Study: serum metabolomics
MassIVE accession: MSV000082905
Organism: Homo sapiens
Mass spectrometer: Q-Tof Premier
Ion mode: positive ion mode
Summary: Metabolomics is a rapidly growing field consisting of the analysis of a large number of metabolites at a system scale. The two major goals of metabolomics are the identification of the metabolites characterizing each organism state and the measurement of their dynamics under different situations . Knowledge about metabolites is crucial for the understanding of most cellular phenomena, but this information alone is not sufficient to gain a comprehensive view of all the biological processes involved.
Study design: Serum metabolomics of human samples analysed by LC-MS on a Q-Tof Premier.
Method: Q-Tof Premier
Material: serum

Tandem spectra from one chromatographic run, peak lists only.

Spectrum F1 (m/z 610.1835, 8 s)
dominant (above 60% of base peak) | 355.0693
major (25-60%) | 610.1831 266.9979
minor (5-25%) | 221.0836 281.0493 400.9894 147.0659
trace (below 5%) | 326.9702 73.0489 489.0640

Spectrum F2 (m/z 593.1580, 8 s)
dominant (above 60% of base peak) | 355.0728 266.9982
major (25-60%) | 221.0856
minor (5-25%) | 281.0506 400.9781 207.0330 384.9566 265.0179 400.9987 73.0477
trace (below 5%) | 326.9722

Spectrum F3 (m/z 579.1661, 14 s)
dominant (above 60% of base peak) | 281.0414
minor (5-25%) | 326.9535 301.1323 147.0617 415.0233 341.0139 503.0917 265.0091 519.1075
trace (below 5%) | 221.0760 519.1351

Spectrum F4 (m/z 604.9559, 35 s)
dominant (above 60% of base peak) | 216.9218
major (25-60%) | 400.8307 177.0626 226.9513 191.0760 280.0948 222.8796 206.8923
minor (5-25%) | 468.7351 410.8500 342.8681 280.8351 164.9220 282.8321

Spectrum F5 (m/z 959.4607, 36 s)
dominant (above 60% of base peak) | 216.9227 833.5185 891.5452 893.6503 833.5654 833.6254
major (25-60%) | 833.4798 831.5094 786.4439 784.4251 695.6205 191.0392 541.7186 483.7576

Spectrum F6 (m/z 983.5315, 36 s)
dominant (above 60% of base peak) | 867.4600 790.4940
major (25-60%) | 867.5524 857.5314 662.5358
minor (5-25%) | 857.5772 430.6961 739.6423 664.5059 280.0869 256.8232 441.8044 870.6245 382.7776

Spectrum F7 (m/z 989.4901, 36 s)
dominant (above 60% of base peak) | 784.4278 863.5470 861.5282 809.5807 806.4435 873.4930 853.5584 899.4521 863.5145 809.5289
major (25-60%) | 931.6410 853.5029 629.7059 191.0457

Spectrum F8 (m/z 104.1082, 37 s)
dominant (above 60% of base peak) | 58.0679
major (25-60%) | 60.0836 104.1091
minor (5-25%) | 59.0760

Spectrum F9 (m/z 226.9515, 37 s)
dominant (above 60% of base peak) | 90.9775
major (25-60%) | 191.0779
minor (5-25%) | 98.9204 100.9272

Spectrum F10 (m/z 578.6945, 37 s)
dominant (above 60% of base peak) | 216.9224 198.8601 256.8199 442.7214 266.8453 206.8912 258.8201
major (25-60%) | 208.8909 326.8019 384.7645 510.6987 218.9175 382.7653 268.8408

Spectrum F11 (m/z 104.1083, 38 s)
dominant (above 60% of base peak) | 58.0683
major (25-60%) | 60.0837
minor (5-25%) | 104.1086 59.0752

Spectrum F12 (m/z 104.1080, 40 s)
dominant (above 60% of base peak) | 58.0686
major (25-60%) | 60.0842 104.1095
minor (5-25%) | 59.0764
